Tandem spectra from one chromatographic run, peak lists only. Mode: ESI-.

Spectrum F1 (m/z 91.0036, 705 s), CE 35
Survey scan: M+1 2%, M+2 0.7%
TALL [over 30%]: 52.290, 58.711, 59.364, 81.793

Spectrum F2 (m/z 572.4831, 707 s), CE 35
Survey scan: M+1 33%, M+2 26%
TALL [over 30%]: 152.995, 241.011, 255.232, 256.235, 572.479
MEDIUM [5 to 30%]: 78.958, 315.047, 392.227, 485.264, 524.249

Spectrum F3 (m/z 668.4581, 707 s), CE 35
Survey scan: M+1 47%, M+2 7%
TALL [over 30%]: 100.933, 130.944

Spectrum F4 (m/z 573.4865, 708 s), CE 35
TALL [over 30%]: 152.995, 255.232, 573.486
MEDIUM [5 to 30%]: 147.835, 407.475, 443.010, 537.079, 551.940

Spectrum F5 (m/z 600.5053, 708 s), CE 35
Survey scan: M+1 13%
TALL [over 30%]: 61.988, 152.995, 284.267, 554.514
MEDIUM [5 to 30%]: 78.958, 241.011, 255.232, 283.263, 298.275, 310.274

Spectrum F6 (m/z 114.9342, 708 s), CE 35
TALL [over 30%]: 97.931, 114.934
MEDIUM [5 to 30%]: 71.013

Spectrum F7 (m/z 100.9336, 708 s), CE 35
TALL [over 30%]: 52.920, 72.886, 94.052, 100.933

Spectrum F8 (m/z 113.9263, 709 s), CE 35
TALL [over 30%]: 97.931, 113.926
MEDIUM [5 to 30%]: 52.185, 53.761, 55.246, 68.875, 83.218, 95.606, 96.769

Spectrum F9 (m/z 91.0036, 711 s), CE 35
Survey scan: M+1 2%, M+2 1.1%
TALL [over 30%]: 57.215, 59.933, 82.351

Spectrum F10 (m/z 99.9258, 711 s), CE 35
TALL [over 30%]: 99.925
MEDIUM [5 to 30%]: 54.323, 57.669, 60.632, 61.504, 65.546, 77.764, 78.023, 88.487

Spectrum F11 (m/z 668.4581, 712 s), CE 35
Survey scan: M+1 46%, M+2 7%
TALL [over 30%]: 100.933, 130.944

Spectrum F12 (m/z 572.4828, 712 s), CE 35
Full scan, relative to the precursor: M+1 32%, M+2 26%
TALL [over 30%]: 78.959, 152.995, 241.011, 255.232, 256.235, 572.480
MEDIUM [5 to 30%]: 96.969, 315.047, 341.143, 485.266

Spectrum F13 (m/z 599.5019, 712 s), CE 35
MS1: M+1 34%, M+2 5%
TALL [over 30%]: 61.988, 152.995, 241.011, 283.263
MEDIUM [5 to 30%]: 78.958, 315.047
SHORT [up to 5%]: 96.969, 223.001, 419.255

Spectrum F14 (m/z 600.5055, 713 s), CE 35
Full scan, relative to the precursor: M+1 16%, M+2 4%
TALL [over 30%]: 61.988, 152.995, 284.267
MEDIUM [5 to 30%]: 78.959, 241.011, 242.014, 283.263, 298.274, 315.048, 554.512

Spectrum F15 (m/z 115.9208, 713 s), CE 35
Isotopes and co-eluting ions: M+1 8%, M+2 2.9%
TALL [over 30%]: 99.925, 115.920

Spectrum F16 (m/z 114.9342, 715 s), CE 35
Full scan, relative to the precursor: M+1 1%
TALL [over 30%]: 97.931, 114.933
MEDIUM [5 to 30%]: 56.929, 66.198, 93.507, 94.416

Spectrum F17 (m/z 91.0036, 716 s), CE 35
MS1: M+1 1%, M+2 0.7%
TALL [over 30%]: 72.599, 87.791

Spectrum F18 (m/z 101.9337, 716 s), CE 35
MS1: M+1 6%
TALL [over 30%]: 58.209, 67.188, 67.693, 76.428, 78.553, 83.401, 88.887

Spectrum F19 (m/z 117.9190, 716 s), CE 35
TALL [over 30%]: 99.925, 100.925
MEDIUM [5 to 30%]: 101.924, 117.918
SHORT [up to 5%]: 89.992, 90.875, 101.930

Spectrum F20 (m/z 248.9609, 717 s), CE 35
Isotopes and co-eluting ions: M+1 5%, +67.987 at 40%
TALL [over 30%]: 112.985
MEDIUM [5 to 30%]: 136.909
SHORT [up to 5%]: 92.919

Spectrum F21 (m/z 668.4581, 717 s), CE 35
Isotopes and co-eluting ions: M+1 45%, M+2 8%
TALL [over 30%]: 100.933, 130.944

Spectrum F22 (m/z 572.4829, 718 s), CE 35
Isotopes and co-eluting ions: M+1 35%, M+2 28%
TALL [over 30%]: 152.995, 241.011, 255.232, 256.235
MEDIUM [5 to 30%]: 78.958, 96.969, 142.045, 295.235, 465.183, 572.477

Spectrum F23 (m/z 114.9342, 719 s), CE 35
TALL [over 30%]: 97.931, 114.933
MEDIUM [5 to 30%]: 53.059, 55.080, 86.968, 90.045

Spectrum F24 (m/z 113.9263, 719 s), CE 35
TALL [over 30%]: 97.931, 113.926
MEDIUM [5 to 30%]: 57.129, 57.613, 59.496, 64.548, 69.833, 79.925

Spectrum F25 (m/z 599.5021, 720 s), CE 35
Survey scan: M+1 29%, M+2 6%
TALL [over 30%]: 61.988, 152.995, 241.011, 283.263
MEDIUM [5 to 30%]: 78.959, 315.048
SHORT [up to 5%]: 96.969, 174.955, 223.000, 419.255

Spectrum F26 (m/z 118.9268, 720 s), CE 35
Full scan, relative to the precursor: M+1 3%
TALL [over 30%]: 101.924, 118.926
MEDIUM [5 to 30%]: 99.925, 100.925, 101.929

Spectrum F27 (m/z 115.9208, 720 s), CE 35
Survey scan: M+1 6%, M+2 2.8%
TALL [over 30%]: 99.925, 115.920

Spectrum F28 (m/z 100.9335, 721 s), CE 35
TALL [over 30%]: 83.930, 100.933

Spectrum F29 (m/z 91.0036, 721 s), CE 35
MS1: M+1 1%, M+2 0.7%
TALL [over 30%]: 55.835, 62.149, 64.370, 69.343, 73.354, 76.430, 87.484

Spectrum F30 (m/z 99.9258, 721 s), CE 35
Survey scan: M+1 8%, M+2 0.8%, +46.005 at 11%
TALL [over 30%]: 99.925
MEDIUM [5 to 30%]: 57.256, 71.404, 79.374
SHORT [up to 5%]: 54.367, 59.984, 64.455, 83.057, 89.622, 98.195

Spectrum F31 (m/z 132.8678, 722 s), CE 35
TALL [over 30%]: 100.933, 115.920
MEDIUM [5 to 30%]: 99.925, 102.931, 102.937, 132.867

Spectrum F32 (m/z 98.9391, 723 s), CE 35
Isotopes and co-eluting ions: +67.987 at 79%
TALL [over 30%]: 67.983, 82.953

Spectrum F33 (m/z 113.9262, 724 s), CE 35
TALL [over 30%]: 97.931, 113.926
MEDIUM [5 to 30%]: 52.979, 109.949

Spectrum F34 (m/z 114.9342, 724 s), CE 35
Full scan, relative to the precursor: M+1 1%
TALL [over 30%]: 97.931, 114.934
MEDIUM [5 to 30%]: 55.102, 59.623, 99.451, 108.034

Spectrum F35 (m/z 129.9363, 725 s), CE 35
TALL [over 30%]: 61.988
MEDIUM [5 to 30%]: 88.040, 97.931
SHORT [up to 5%]: 86.036

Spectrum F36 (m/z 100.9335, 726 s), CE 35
TALL [over 30%]: 50.002, 50.972, 90.063, 100.933

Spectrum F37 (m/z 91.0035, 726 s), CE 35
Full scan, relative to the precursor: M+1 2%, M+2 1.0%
TALL [over 30%]: 51.000, 55.505, 57.370, 65.111, 71.962, 73.277, 81.519

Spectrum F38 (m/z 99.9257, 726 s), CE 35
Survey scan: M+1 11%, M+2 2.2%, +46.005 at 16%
TALL [over 30%]: 99.925
MEDIUM [5 to 30%]: 50.955, 55.089, 61.906, 63.870, 70.134, 72.373, 89.343

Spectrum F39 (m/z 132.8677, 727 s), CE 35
TALL [over 30%]: 100.933, 115.920
MEDIUM [5 to 30%]: 99.925, 102.931, 102.937, 132.867

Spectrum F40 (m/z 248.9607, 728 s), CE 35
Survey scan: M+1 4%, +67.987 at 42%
TALL [over 30%]: 112.985
MEDIUM [5 to 30%]: 92.919
SHORT [up to 5%]: 136.909, 152.917, 180.912

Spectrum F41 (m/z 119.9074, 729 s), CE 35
TALL [over 30%]: 61.988
MEDIUM [5 to 30%]: 52.962, 105.139, 113.071

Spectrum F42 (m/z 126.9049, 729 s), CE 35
TALL [over 30%]: 126.904
MEDIUM [5 to 30%]: 50.977, 58.157, 58.159, 64.339, 83.285, 85.751, 96.577, 118.713, 120.773

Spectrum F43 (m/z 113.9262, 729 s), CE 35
TALL [over 30%]: 97.931, 113.926
MEDIUM [5 to 30%]: 65.079, 91.088

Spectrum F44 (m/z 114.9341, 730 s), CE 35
TALL [over 30%]: 97.931, 114.933
MEDIUM [5 to 30%]: 53.058, 53.059

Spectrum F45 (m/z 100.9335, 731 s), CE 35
TALL [over 30%]: 71.089, 79.007, 93.022, 100.933

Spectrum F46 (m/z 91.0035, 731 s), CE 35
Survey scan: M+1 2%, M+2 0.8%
TALL [over 30%]: 52.347, 54.548, 57.185, 64.186, 75.525

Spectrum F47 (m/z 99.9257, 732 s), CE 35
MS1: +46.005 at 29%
TALL [over 30%]: 99.925
MEDIUM [5 to 30%]: 55.361, 88.436
SHORT [up to 5%]: 63.924, 69.154, 79.232, 96.661, 97.161

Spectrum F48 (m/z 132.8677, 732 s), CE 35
TALL [over 30%]: 100.933, 115.920
MEDIUM [5 to 30%]: 99.925, 102.931, 102.937, 132.867

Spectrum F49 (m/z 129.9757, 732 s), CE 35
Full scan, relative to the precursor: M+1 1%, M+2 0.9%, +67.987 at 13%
TALL [over 30%]: 61.988
MEDIUM [5 to 30%]: 97.931, 99.925
SHORT [up to 5%]: 69.065, 88.040

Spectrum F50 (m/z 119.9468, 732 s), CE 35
TALL [over 30%]: 61.988
MEDIUM [5 to 30%]: 65.669, 74.522, 77.152, 83.303, 95.742, 103.104

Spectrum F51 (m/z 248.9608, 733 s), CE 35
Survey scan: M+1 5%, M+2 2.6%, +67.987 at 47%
TALL [over 30%]: 112.985
MEDIUM [5 to 30%]: 92.919, 136.909
SHORT [up to 5%]: 180.911

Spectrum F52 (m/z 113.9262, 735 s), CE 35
TALL [over 30%]: 97.931, 113.926
MEDIUM [5 to 30%]: 55.128, 57.143, 59.599, 63.466, 68.981

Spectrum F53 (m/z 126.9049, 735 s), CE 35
TALL [over 30%]: 126.904
MEDIUM [5 to 30%]: 57.072, 80.092
SHORT [up to 5%]: 103.854

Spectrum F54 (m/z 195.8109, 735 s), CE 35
TALL [over 30%]: 160.841, 195.810
MEDIUM [5 to 30%]: 164.835
SHORT [up to 5%]: 96.134, 105.929, 110.975, 129.079

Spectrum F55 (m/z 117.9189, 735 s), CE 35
TALL [over 30%]: 99.925, 100.925
MEDIUM [5 to 30%]: 101.924, 117.918
SHORT [up to 5%]: 55.930, 62.093, 74.020, 90.912

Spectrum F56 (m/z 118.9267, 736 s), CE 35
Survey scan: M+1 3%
TALL [over 30%]: 101.924, 118.926
MEDIUM [5 to 30%]: 58.994, 101.929, 110.997

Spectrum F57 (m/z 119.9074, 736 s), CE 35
TALL [over 30%]: 61.988
MEDIUM [5 to 30%]: 95.601

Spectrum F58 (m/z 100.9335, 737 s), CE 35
TALL [over 30%]: 93.078, 100.933

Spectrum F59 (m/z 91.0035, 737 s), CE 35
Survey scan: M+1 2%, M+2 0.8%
TALL [over 30%]: 50.547, 54.135, 57.345, 60.413, 67.601, 73.112

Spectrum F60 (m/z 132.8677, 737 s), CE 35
TALL [over 30%]: 100.933, 115.920, 132.867
MEDIUM [5 to 30%]: 99.925, 102.931
SHORT [up to 5%]: 102.937

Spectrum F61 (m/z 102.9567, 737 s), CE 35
TALL [over 30%]: 53.370, 61.318, 74.119, 79.944, 90.343, 92.102

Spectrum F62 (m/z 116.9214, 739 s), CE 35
TALL [over 30%]: 99.925
MEDIUM [5 to 30%]: 100.925

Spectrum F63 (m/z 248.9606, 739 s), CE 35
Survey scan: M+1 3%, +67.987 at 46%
TALL [over 30%]: 112.985
MEDIUM [5 to 30%]: 92.919, 136.909, 180.911
SHORT [up to 5%]: 152.917, 180.921

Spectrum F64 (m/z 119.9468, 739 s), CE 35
TALL [over 30%]: 61.988
MEDIUM [5 to 30%]: 74.096, 79.906, 93.974, 108.899

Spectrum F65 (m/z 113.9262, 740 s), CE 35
TALL [over 30%]: 97.931, 113.926
MEDIUM [5 to 30%]: 51.655, 62.497, 81.821, 88.897, 89.701, 98.246

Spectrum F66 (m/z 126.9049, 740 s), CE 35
TALL [over 30%]: 126.904
SHORT [up to 5%]: 57.562, 66.544, 76.068, 89.232, 98.677

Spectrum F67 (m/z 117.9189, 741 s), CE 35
TALL [over 30%]: 100.925
MEDIUM [5 to 30%]: 99.925, 101.924, 117.918
SHORT [up to 5%]: 52.076, 105.094, 106.929

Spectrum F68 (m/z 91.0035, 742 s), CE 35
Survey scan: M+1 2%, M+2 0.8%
TALL [over 30%]: 50.538, 54.800, 56.581, 71.598, 78.085, 85.041

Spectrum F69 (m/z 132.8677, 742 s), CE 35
TALL [over 30%]: 100.933, 115.920, 132.867
MEDIUM [5 to 30%]: 99.925, 102.931
SHORT [up to 5%]: 102.937

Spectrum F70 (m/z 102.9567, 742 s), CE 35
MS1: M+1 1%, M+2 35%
TALL [over 30%]: 58.293, 64.544, 73.538, 99.033

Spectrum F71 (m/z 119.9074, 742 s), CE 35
TALL [over 30%]: 61.988
MEDIUM [5 to 30%]: 67.092, 77.878, 81.878, 112.888

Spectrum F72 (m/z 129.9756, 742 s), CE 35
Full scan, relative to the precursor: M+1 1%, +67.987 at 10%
TALL [over 30%]: 61.988
MEDIUM [5 to 30%]: 53.159, 60.758, 65.083, 97.931, 112.740

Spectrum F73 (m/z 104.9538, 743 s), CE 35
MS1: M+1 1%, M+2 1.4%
TALL [over 30%]: 52.924, 55.124, 57.299, 57.315, 62.985, 72.961, 100.446

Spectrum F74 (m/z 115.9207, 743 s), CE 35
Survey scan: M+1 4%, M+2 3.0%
TALL [over 30%]: 99.925, 115.920

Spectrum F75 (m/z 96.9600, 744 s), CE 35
TALL [over 30%]: 78.959, 79.957, 96.960
SHORT [up to 5%]: 65.949

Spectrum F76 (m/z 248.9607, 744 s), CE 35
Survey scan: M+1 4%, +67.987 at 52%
TALL [over 30%]: 112.985
MEDIUM [5 to 30%]: 92.919, 136.909, 152.917, 180.911
SHORT [up to 5%]: 180.899, 180.920

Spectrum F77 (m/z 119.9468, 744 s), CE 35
TALL [over 30%]: 61.988
MEDIUM [5 to 30%]: 52.840, 53.821, 54.542, 56.554, 57.575, 61.891, 79.022, 91.754

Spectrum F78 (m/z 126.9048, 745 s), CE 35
TALL [over 30%]: 126.904
MEDIUM [5 to 30%]: 54.301
SHORT [up to 5%]: 53.238, 54.297, 64.156, 66.428, 76.531, 79.860, 116.814, 121.061

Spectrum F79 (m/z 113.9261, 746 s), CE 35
TALL [over 30%]: 97.931, 113.925
MEDIUM [5 to 30%]: 53.073, 66.934

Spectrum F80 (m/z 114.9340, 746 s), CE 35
TALL [over 30%]: 97.931, 114.933
MEDIUM [5 to 30%]: 51.171, 53.862, 60.688, 63.727, 78.210

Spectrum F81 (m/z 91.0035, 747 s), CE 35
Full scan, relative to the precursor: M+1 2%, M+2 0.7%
TALL [over 30%]: 51.289, 53.932, 67.345, 78.676

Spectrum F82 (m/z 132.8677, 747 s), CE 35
TALL [over 30%]: 100.933, 115.920, 132.867
MEDIUM [5 to 30%]: 99.925, 102.931, 102.937
SHORT [up to 5%]: 96.969

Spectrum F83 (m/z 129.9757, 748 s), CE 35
TALL [over 30%]: 61.988
MEDIUM [5 to 30%]: 53.952, 59.033, 72.881, 77.074, 80.041, 86.904, 88.040, 97.931

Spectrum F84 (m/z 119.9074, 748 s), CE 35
TALL [over 30%]: 61.988
MEDIUM [5 to 30%]: 52.110, 65.548, 67.745, 72.765, 73.033, 89.176, 101.501, 105.482, 108.796

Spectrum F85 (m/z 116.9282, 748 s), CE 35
TALL [over 30%]: 99.925, 116.928
MEDIUM [5 to 30%]: 100.925

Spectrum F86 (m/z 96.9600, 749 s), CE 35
TALL [over 30%]: 78.959, 79.957, 96.960

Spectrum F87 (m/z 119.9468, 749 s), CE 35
TALL [over 30%]: 61.988
MEDIUM [5 to 30%]: 50.155, 57.289, 60.306, 70.477, 79.258, 80.435, 104.175, 104.603, 105.765

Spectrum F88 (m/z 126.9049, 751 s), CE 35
TALL [over 30%]: 126.904
MEDIUM [5 to 30%]: 59.088, 72.045, 102.940
SHORT [up to 5%]: 58.935

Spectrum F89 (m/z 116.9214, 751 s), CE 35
TALL [over 30%]: 99.925
SHORT [up to 5%]: 100.925

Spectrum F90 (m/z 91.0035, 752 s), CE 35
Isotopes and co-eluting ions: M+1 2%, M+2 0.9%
TALL [over 30%]: 51.073, 64.499, 78.755, 79.795

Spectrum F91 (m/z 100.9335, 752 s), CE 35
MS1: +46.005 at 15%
TALL [over 30%]: 53.079, 53.832, 55.108, 59.104, 59.544

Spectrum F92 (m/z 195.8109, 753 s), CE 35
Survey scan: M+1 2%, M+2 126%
TALL [over 30%]: 160.841, 195.810
MEDIUM [5 to 30%]: 164.835

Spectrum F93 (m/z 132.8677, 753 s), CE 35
TALL [over 30%]: 100.933, 115.920, 132.867
MEDIUM [5 to 30%]: 99.925, 102.932
SHORT [up to 5%]: 78.958, 96.969

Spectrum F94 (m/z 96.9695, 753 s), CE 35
TALL [over 30%]: 78.959, 79.957

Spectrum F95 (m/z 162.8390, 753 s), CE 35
TALL [over 30%]: 162.838
MEDIUM [5 to 30%]: 52.068, 94.924, 118.029, 118.065

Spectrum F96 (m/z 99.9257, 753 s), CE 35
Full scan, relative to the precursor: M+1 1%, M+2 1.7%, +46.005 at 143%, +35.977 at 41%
TALL [over 30%]: 99.925
MEDIUM [5 to 30%]: 53.413, 54.429, 54.476, 57.033, 58.431, 69.917, 75.314, 76.273, 97.831

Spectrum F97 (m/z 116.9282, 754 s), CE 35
TALL [over 30%]: 99.925, 116.928
SHORT [up to 5%]: 100.925

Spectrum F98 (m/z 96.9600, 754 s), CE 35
TALL [over 30%]: 78.959, 79.957, 96.960

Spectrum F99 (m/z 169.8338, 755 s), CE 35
TALL [over 30%]: 132.867, 134.865
MEDIUM [5 to 30%]: 134.894, 169.833

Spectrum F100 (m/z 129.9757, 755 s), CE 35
TALL [over 30%]: 61.988
MEDIUM [5 to 30%]: 55.970, 66.933, 97.931, 114.061, 127.974

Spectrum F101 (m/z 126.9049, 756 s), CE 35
TALL [over 30%]: 126.904
MEDIUM [5 to 30%]: 51.184, 54.315, 56.852, 61.120, 84.181, 99.993

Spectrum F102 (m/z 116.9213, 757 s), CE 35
TALL [over 30%]: 99.925
SHORT [up to 5%]: 100.925

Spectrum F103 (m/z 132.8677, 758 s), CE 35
TALL [over 30%]: 100.933, 115.920, 132.867
MEDIUM [5 to 30%]: 78.958, 99.925, 102.931
SHORT [up to 5%]: 83.039, 92.094, 96.969, 102.937

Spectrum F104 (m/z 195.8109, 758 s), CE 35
TALL [over 30%]: 160.841
MEDIUM [5 to 30%]: 164.835, 195.810

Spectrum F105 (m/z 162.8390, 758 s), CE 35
TALL [over 30%]: 162.838
MEDIUM [5 to 30%]: 52.056, 80.029, 94.924

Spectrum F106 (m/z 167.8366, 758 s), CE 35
TALL [over 30%]: 132.867
MEDIUM [5 to 30%]: 167.836
SHORT [up to 5%]: 148.810

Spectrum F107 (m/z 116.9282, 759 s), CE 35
TALL [over 30%]: 99.925, 116.928
SHORT [up to 5%]: 100.925

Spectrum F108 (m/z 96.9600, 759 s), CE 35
TALL [over 30%]: 78.959, 79.957, 96.960

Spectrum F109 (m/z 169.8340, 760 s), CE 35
TALL [over 30%]: 132.867, 134.865
MEDIUM [5 to 30%]: 134.894, 169.833

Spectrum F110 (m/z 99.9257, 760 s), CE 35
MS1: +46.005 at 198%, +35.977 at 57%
TALL [over 30%]: 99.925
MEDIUM [5 to 30%]: 50.324, 66.050, 83.246, 84.142

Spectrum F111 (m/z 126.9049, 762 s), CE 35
TALL [over 30%]: 126.904
MEDIUM [5 to 30%]: 59.416, 70.269, 83.808, 85.871, 90.386, 110.479

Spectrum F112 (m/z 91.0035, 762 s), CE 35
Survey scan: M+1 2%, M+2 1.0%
TALL [over 30%]: 50.083, 59.544, 87.589

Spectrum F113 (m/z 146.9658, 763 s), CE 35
TALL [over 30%]: 61.988, 102.931
MEDIUM [5 to 30%]: 89.024, 100.925, 100.933, 102.937
SHORT [up to 5%]: 83.924

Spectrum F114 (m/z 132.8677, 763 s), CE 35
TALL [over 30%]: 100.933, 115.920, 132.867
MEDIUM [5 to 30%]: 78.958, 96.969, 99.925, 102.931
SHORT [up to 5%]: 52.958, 92.075, 102.937

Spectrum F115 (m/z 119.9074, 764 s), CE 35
TALL [over 30%]: 61.988, 105.103
MEDIUM [5 to 30%]: 61.955, 93.093

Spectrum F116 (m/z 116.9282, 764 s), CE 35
TALL [over 30%]: 99.925, 116.928
SHORT [up to 5%]: 100.925

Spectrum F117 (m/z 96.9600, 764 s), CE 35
TALL [over 30%]: 78.959, 79.957, 96.960

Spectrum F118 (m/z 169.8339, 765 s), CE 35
TALL [over 30%]: 132.867, 134.865
MEDIUM [5 to 30%]: 134.894, 169.833

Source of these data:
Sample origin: Homo sapiens
Instrument: Thermo Fusion Tribrid Orbitrap
Clinical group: ulcerative colitis
Treatment: after FMT-AID
Material: colon biopsy
Sample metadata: chromatography: Reversed phase; ACQUITY UPLC CSH C18 (100 x 1 mm, 1.7 um); factor: Post-FMT
Project: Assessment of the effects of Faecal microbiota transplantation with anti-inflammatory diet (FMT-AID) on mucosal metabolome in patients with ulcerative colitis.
